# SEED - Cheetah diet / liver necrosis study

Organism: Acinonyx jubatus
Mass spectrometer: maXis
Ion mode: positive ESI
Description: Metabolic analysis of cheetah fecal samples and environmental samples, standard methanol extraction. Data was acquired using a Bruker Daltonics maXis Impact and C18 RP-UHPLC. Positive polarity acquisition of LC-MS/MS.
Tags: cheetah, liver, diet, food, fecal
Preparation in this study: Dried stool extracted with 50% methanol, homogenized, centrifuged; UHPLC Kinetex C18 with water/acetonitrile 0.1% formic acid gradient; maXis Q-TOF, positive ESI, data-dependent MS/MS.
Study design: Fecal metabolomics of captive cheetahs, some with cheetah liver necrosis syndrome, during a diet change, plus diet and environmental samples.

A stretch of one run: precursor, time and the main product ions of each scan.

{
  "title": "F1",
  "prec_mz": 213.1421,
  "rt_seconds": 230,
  "mzs": [95.0052, 111.0385, 113.0170, 114.0208, 127.0341, 129.0489, 130.0491, 131.0282, 131.9287, 145.0435, 179.0991, 195.1306, 197.1095, 213.1425],
  "intensities": [12, 47, 18, 5, 17, 100, 8, 7, 8, 23, 16, 15, 5, 12]
}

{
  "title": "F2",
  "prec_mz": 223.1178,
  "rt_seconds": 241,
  "mzs": [125.0173, 126.0256, 127.0337, 145.0887, 159.0695, 170.0747, 173.0843, 174.0923, 175.0955, 188.1075, 202.1230, 203.1260, 205.0559, 220.0788],
  "intensities": [10, 16, 7, 13, 7, 10, 19, 95, 11, 22, 100, 9, 5, 8]
}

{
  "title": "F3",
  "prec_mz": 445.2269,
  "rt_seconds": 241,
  "mzs": [154.1355, 185.0991, 188.1072, 202.1246, 203.1263, 216.1066, 216.1392, 217.1433, 233.0852, 326.1323, 327.1445, 342.1666, 401.2374, 402.2411],
  "intensities": [9, 11, 28, 22, 5, 4, 100, 17, 10, 6, 9, 5, 26, 9]
}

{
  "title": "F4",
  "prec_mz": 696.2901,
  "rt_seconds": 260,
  "mzs": [127.0404, 271.0604, 272.0628, 309.0089, 327.0193, 345.0238, 353.2521, 363.0392, 579.0595, 580.0668, 597.0735, 598.0705, 641.2012],
  "intensities": [4, 100, 19, 7, 7, 6, 3, 16, 26, 5, 17, 5, 3]
}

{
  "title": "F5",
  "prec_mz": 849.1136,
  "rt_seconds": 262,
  "mzs": [271.0612, 272.0622, 309.0082, 327.0202, 345.0284, 363.0386, 364.0467, 464.2842, 465.2870, 565.0689, 579.0590, 580.0638, 597.0717, 598.0767],
  "intensities": [70, 15, 19, 31, 48, 62, 8, 36, 11, 9, 100, 29, 84, 27]
}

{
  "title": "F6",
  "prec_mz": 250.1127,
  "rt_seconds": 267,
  "mzs": [84.9621, 134.0460, 135.0504, 165.0225, 167.0270, 182.0513, 183.0540, 194.0492],
  "intensities": [5, 51, 5, 14, 4, 100, 5, 10]
}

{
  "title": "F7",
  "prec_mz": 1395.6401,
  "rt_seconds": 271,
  "mzs": [103.0413, 109.0284, 127.0411, 163.0602, 169.0499, 187.0577, 229.0704, 230.0736, 289.0944, 290.0950, 421.3444, 439.3569, 457.3705, 458.3740],
  "intensities": [7, 7, 8, 6, 21, 9, 59, 6, 100, 11, 8, 18, 14, 6]
}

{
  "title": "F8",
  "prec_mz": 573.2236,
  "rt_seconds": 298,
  "mzs": [99.9899, 166.0873, 283.0614, 414.2416, 448.1391, 449.1446, 450.1505, 450.2595, 451.1619, 511.2020, 573.2251],
  "intensities": [5, 27, 16, 5, 100, 63, 17, 5, 4, 7, 7]
}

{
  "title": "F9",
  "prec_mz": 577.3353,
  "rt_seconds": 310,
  "mzs": [164.9214, 355.2621, 357.2828, 417.1830, 419.1941, 421.1870, 422.1983, 423.1948, 437.2029, 437.2713, 452.9697, 533.1850, 535.1760, 577.3335],
  "intensities": [23, 5, 11, 5, 10, 17, 4, 6, 5, 6, 4, 4, 8, 100]
}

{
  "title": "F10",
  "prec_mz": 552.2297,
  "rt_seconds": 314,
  "mzs": [357.2811, 395.2276, 396.2279, 413.2371, 414.2419, 431.2463, 449.2587, 493.1936, 494.1960, 511.2047, 512.2078, 529.2142, 530.2189, 547.2240],
  "intensities": [14, 62, 17, 100, 26, 38, 9, 71, 20, 90, 30, 75, 24, 23]
}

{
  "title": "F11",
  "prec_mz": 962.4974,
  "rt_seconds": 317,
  "mzs": [85.0307, 129.0612, 147.0651, 471.3496, 500.7422, 507.1339, 508.1365],
  "intensities": [17, 16, 45, 18, 16, 100, 22]
}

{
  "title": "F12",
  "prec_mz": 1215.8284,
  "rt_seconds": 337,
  "mzs": [823.5391, 824.5425, 825.5440, 826.5495],
  "intensities": [100, 53, 14, 3]
}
